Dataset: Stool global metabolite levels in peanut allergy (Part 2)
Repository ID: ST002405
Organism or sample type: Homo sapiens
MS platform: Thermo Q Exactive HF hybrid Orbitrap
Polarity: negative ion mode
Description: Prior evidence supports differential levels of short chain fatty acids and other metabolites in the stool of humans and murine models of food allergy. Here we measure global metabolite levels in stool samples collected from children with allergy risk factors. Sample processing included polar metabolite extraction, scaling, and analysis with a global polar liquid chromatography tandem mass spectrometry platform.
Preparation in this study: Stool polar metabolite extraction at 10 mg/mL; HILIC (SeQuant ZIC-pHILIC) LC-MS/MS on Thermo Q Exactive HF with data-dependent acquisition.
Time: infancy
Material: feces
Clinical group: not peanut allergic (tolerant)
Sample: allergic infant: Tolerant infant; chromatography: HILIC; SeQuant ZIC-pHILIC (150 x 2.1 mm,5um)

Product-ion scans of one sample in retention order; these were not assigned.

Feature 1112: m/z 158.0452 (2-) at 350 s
84.0439 6
86.0601 60
112.0395 100
114.0552 37
114.0915 7
116.0706 9
158.0454 59

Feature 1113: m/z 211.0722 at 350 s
149.0714 3
167.0820 75
211.0723 100

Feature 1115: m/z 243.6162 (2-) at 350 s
79.9564 6
95.9510 1
243.6168 100
345.1377 1
346.1428 3
398.2107 1

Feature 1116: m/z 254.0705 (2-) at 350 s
79.9563 16
80.9642 4
106.9799 4
124.0065 23
152.0018 2
155.5938 1
211.1298 1
254.0707 100

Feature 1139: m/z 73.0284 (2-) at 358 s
64.4177 1
68.6181 1
68.8593 1
68.9737 1
73.0285 100
74.8224 1
74.8266 1
77.9944 1
78.0585 1
78.1386 1
78.2711 1
81.5640 1
81.6446 1
85.4034 1
86.3663 1

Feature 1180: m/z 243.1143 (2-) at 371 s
79.9564 6
95.9514 1
243.1152 100
345.1387 4
397.2076 1

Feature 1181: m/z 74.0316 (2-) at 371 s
74.0318 100

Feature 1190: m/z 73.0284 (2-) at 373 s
73.0285 100

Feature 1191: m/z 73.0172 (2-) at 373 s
73.0285 100

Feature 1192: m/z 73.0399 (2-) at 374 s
73.0285 100

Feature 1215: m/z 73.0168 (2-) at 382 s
73.0285 100

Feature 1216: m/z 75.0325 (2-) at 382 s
54.1252 1
59.9660 1
64.4130 1
66.1407 1
71.7161 1
71.7340 1
71.7637 1
73.0282 3
75.0326 100
78.0822 1
78.2141 1
85.3583 1
93.0001 1

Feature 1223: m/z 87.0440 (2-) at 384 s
66.3308 1
72.0125 1
72.0672 1
75.1676 1
78.3993 1
82.0010 1
87.0442 100
98.7113 1

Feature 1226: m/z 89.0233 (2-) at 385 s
50.4191 2
54.1194 2
64.4088 2
70.6872 2
71.0128 2
71.8843 2
77.9313 2
78.0459 2
78.2267 2
87.0076 2
89.0234 100
96.2138 2
107.8643 3

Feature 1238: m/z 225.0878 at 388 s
82.0288 36
112.0395 4
114.0552 3
163.0871 2
181.0979 93
225.0882 100

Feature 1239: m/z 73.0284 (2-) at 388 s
73.0285 100

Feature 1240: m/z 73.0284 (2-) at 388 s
73.0285 100

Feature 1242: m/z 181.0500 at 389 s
59.0128 12
82.0288 82
110.0236 4
110.0598 4
112.0395 8
119.0494 18
121.0286 100
153.0664 4
163.0871 3
181.0499 14

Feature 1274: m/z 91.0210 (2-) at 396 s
59.0125 3
59.9662 12
74.9898 100
75.9611 5
91.0211 18
93.0004 68

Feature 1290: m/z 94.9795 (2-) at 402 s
76.9690 100
94.9797 43

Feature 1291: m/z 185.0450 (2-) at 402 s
55.0178 10
59.0127 14
69.0333 2
71.0128 2
73.0282 4
78.1262 2
81.6394 2
83.0127 7
85.0285 18
87.0078 7
99.0443 29
111.0078 23
113.0235 18
123.0448 7
125.0236 41
133.4104 2
141.0182 3
141.0553 4
143.0342 13
155.6170 2
167.0344 38
185.0452 100

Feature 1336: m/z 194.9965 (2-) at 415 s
79.9563 3
80.9642 100
194.9967 94

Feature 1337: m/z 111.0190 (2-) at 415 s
54.1248 3
58.3610 2
58.3771 3
74.2895 3
77.6688 2
77.7308 4
77.8023 3
77.9406 3
81.0295 3
84.7598 3
84.8764 4
86.7127 3
102.8211 3
107.3933 3
111.0192 100

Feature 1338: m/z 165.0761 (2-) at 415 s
59.0128 34
71.0128 8
73.0279 4
89.0235 18
91.0391 100
121.0646 4
148.0479 7
149.0082 4
165.0760 25

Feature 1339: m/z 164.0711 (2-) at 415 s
72.0081 23
120.0444 11
147.0444 98
164.0712 100

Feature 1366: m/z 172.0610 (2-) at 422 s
58.9324 1
71.9844 1
71.9895 1
74.9965 1
78.1880 1
78.2101 1
84.0445 40
85.5198 1
85.5790 1
89.4721 1
96.2191 1
107.8737 1
110.0601 5
126.0550 7
128.0708 26
133.6533 1
155.8881 1
172.0611 100
184.1819 1

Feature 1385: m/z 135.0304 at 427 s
65.0134 7
66.0086 4
71.0125 1
92.0244 65
135.0305 100

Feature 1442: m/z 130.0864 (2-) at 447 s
58.9374 1
60.4137 1
64.4157 1
70.2327 1
74.5023 1
74.5696 1
77.5887 1
77.9434 1
80.9216 1
81.1333 1
84.8356 1
88.7189 1
89.6202 1
96.2266 1
102.7189 1
107.8849 1
130.0865 100
133.8440 1

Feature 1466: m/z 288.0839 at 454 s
61.9873 100
82.0288 6
181.0975 6
225.0882 40

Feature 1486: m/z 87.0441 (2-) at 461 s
56.6214 1
58.9918 1
74.3707 1
77.5054 1
77.5472 1
77.5522 1
81.1494 1
87.0441 100
102.5972 1

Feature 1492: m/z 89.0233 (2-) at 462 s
51.2325 1
58.9362 2
59.0128 2
68.9999 1
70.7900 1
71.0126 2
71.8037 1
74.8216 2
74.8260 2
78.0590 1
78.1129 2
78.1348 2
78.2549 2
89.0234 100
103.5928 2

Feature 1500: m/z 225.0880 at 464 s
82.0288 35
110.0237 2
112.0395 3
114.0552 3
163.0872 2
181.0979 92
225.0882 100

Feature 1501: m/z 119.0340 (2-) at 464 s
54.1256 80
58.9349 100
59.3360 64
66.4163 70
72.0684 90
75.1382 67
78.4192 79
78.4239 80
78.4525 82
78.4729 73
78.5416 66
78.5725 65
81.9429 78
85.7655 88
85.8438 78
85.8495 68
94.0500 65
94.0729 67
94.1313 75
96.2220 73
133.6786 82
136.4978 69

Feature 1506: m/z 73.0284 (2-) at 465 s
73.0285 100

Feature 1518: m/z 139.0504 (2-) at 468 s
80.0370 40
93.0448 2
95.0605 100
121.0398 41
139.0505 80

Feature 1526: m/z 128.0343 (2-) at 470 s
58.9362 1
77.9437 1
78.2931 1
78.7485 1
81.8301 1
82.0286 2
101.5044 1
128.0345 100
133.8097 1
138.5635 1

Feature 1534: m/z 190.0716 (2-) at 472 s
57.0335 7
58.0287 23
59.0128 6
84.0445 3
98.0237 3
98.0602 15
116.0709 5
118.0501 42
142.0503 21
160.0610 100
190.0719 59

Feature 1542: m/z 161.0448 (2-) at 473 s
57.0335 10
59.0124 2
69.0335 3
71.0125 2
72.9916 1
73.0284 1
81.0333 1
85.0282 1
87.0439 1
93.0448 6
95.0238 1
95.0599 2
97.0286 5
99.0440 1
101.0229 1
113.0230 2
115.0390 1
125.0231 1
133.8016 1
143.0342 4
161.0452 100

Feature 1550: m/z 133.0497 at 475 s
57.0335 19
67.9300 2
69.0330 2
73.0281 3
77.9436 4
85.0282 3
87.0441 69
107.8837 2
133.0499 100

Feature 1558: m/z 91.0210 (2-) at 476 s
59.0125 3
59.9662 11
74.9897 100
75.9609 4
91.0211 16
93.0003 67

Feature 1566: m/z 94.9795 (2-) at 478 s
76.9690 100
80.0368 2
94.9796 40

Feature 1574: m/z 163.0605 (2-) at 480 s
71.0128 6
72.9922 1
73.0284 52
81.0335 4
83.0128 4
83.0491 2
99.0442 14
101.0233 2
145.0499 39
163.0607 100

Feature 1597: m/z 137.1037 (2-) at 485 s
64.4135 2
75.1471 2
78.4370 1
78.4487 2
81.9731 1
82.0292 1
82.0354 1
85.1157 1
85.7266 2
85.7451 2
86.3631 1
89.7724 2
89.7786 1
93.0334 1
94.1901 1
98.2169 1
107.8763 1
121.3475 1
121.7806 1
133.7484 2
137.1038 100
156.0076 1

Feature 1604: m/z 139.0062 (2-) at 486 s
79.9563 54
80.0370 3
80.9641 10
95.0604 7
121.0398 3
136.9911 1
139.0063 100

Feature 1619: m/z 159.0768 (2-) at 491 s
70.7022 1
72.0444 2
75.0732 1
78.3702 1
81.9252 1
85.6302 1
85.6893 2
86.3695 1
87.0551 5
88.0394 43
89.7188 1
98.0597 4
107.8854 2
115.0751 18
115.0863 29
121.7968 1
133.5749 1
133.5857 2
141.0548 1
155.8027 1
155.8165 2
159.0773 100

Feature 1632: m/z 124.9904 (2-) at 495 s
79.9563 55
94.9798 29
96.9919 4
106.9798 9
122.9752 1
124.9905 100

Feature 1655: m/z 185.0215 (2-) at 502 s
78.9580 92
110.9843 100
152.9951 8
185.0218 81

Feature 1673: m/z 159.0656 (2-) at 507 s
69.0335 4
83.0491 5
85.0650 2
87.0553 1
88.0394 4
95.0490 1
97.0648 4
113.0599 7
115.0753 5
115.0864 3
141.0550 9
159.0654 100

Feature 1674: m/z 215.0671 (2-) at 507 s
82.0288 5
109.0394 3
113.0345 4
125.0354 2
127.0505 48
171.0407 100
184.0717 3
185.0560 9
185.0753 15
215.0686 11

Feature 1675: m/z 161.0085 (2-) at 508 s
59.0126 2
68.9972 8
71.0128 60
99.0078 100
131.0335 2
161.0079 6

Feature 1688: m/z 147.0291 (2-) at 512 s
54.1343 7
57.0332 5
66.3081 4
72.9919 21
77.2439 4
80.8315 4
84.4234 4
84.4554 5
84.4976 4
84.5488 6
84.6262 4
85.0285 58
86.3765 4
88.5228 4
92.7905 5
92.8858 5
102.2980 4
121.7990 4
129.0185 100
133.8237 5
150.1688 4
156.0919 6

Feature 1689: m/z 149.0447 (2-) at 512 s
58.9379 3
59.0126 12
69.0333 3
72.9919 12
73.0283 8
74.4823 3
75.0077 99
77.9451 3
77.9516 2
77.9975 3
78.0297 2
81.4553 2
85.1699 3
85.2005 3
85.2525 2
89.0231 14
89.1880 2
121.7875 2
131.0339 12
133.4446 3
149.0449 100
155.6530 4

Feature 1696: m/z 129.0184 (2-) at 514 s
55.3614 4
57.0334 27
58.9406 4
70.7035 5
74.4079 4
74.4302 5
77.6383 5
77.6736 4
77.9357 5
84.8594 4
85.0285 100
86.3695 5
88.8993 4
102.6073 5
102.6567 4
107.8903 9
121.7995 6
121.9698 4
129.0181 22
133.9301 5

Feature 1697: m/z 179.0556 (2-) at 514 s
59.0128 10
71.0128 8
73.0285 13
75.0077 6
77.5675 1
77.9502 1
87.0072 4
89.0234 34
93.0186 1
99.0442 1
101.0228 4
107.8885 1
114.0241 1
125.0227 1
133.0493 2
133.7965 1
138.5782 1
143.0337 1
161.0450 15
179.0558 100
184.3710 1
184.3883 1

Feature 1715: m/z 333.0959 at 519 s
78.9580 61
96.9686 17
197.0219 49
215.0325 13
333.0963 100

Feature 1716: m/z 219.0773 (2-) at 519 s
72.0080 2
74.0238 12
86.0238 30
92.0492 6
130.0650 6
131.0359 10
131.0460 10
132.0447 31
133.8631 2
144.0448 26
146.0480 2
157.0765 100
158.0603 8
175.0721 5
175.0878 6
201.0669 5
219.0776 68

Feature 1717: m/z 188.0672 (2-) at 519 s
58.0287 13
103.0503 16
126.0995 5
145.0612 100

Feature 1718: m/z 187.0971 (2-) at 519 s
97.0646 3
125.0964 88
187.0974 100

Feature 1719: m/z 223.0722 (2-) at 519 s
59.0127 31
72.0079 7
74.0238 41
104.0344 37
116.0497 39
131.0339 39
131.0452 14
133.4758 6
155.6865 6
157.0242 14
158.5432 6
171.0661 15
177.0659 13
180.0659 19
181.0767 6
183.0924 40
186.0710 14
191.0660 7
193.0616 100
208.0674 96
211.0871 21
300.3294 8

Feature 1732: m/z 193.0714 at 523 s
57.0332 3
59.0128 15
71.0126 4
73.0283 3
74.9809 1
75.0078 1
77.9505 1
83.0127 2
85.0285 18
95.0489 2
101.0235 3
107.8916 1
131.0342 16
155.9715 2
175.0609 51
193.0716 100

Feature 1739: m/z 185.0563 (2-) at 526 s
59.0127 5
71.0128 11
73.0392 4
83.0241 12
84.0078 3
97.0391 2
98.0603 5
99.0189 5
110.0111 5
111.0548 3
112.0261 1
113.0348 13
113.0708 2
125.0347 29
141.0662 63
167.0453 7
185.0565 100

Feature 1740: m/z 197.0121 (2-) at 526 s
80.9642 100
153.0920 4
197.0122 57

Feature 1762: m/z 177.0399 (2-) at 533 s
59.0128 16
70.7011 2
71.0126 8
71.5064 2
72.9920 18
73.0284 7
75.0074 3
77.7322 2
77.8607 2
77.9485 2
81.1928 2
81.3604 3
85.0285 22
87.0078 70
89.0235 2
89.1065 2
96.2326 2
115.0391 8
134.0698 2
156.2179 2
159.0287 2
177.0401 100
